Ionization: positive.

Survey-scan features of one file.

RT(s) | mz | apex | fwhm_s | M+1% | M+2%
1023 | 1039.893 | 5.8e1 | 6 | - | -
1023 | 1032.878 | 5.5e1 | 3 | - | -
1023 | 510.483 | 1.6e2 | 17 | - | -
1023 | 673.571 | 1.5e2 | 17 | - | -
1023 | 667.556 | 1.5e2 | 10 | - | -
1023 | 698.601 | 1.4e2 | 9 | - | -
1023 | 502.416 | 1.2e2 | 11 | - | -
1023 | 193.160 | 7.5e1 | 3 | - | -
1023 | 692.697 | 6.0e1 | 6 | - | -
1024 | 651.568 | 1.7e2 | 9 | - | -
1024 | 641.542 | 1.6e2 | 18 | - | -
1024 | 492.433 | 1.5e2 | 63 | - | -
1024 | 643.534 | 1.5e2 | 6 | - | -
1024 | 490.419 | 1.3e2 | 13 | - | -
1024 | 423.359 | 1.3e2 | 11 | - | -
1024 | 406.329 | 1.2e2 | 3 | - | -
1024 | 539.435 | 1.2e2 | 5 | - | -
1024 | 488.400 | 1.2e2 | 4 | - | -
1024 | 433.349 | 1.1e2 | 24 | - | -
1024 | 725.612 | 1.0e2 | 20 | - | -
1024 | 756.630 | 8.1e1 | 5 | - | -
1024 | 737.600 | 7.7e1 | 7 | - | -
1024 | 460.372 | 7.7e1 | 7 | - | -
1024 | 786.628 | 7.1e1 | 4 | - | -
1024 | 352.317 | 7.0e1 | 4 | - | -
1024 | 175.148 | 6.3e1 | 3 | - | -
1024 | 434.363 | 6.0e1 | 6 | - | -
1024 | 1033.886 | 6.0e1 | 5 | - | -
1024 | 937.781 | 5.8e1 | 4 | - | -
1024 | 1065.926 | 4.7e1 | 5 | - | -
1024 | 506.448 | 1.6e2 | 12 | - | -
1024 | 700.575 | 1.6e2 | 7 | - | -
1024 | 697.586 | 1.5e2 | 10 | - | -
1024 | 424.365 | 1.4e2 | 17 | - | -
1024 | 511.483 | 1.4e2 | 20 | - | -
1024 | 466.411 | 1.3e2 | 29 | - | -
1024 | 726.617 | 1.3e2 | 12 | - | -
1024 | 431.337 | 1.3e2 | 5 | - | -
1024 | 712.607 | 1.2e2 | 21 | - | -
1024 | 682.599 | 1.1e2 | 5 | - | -
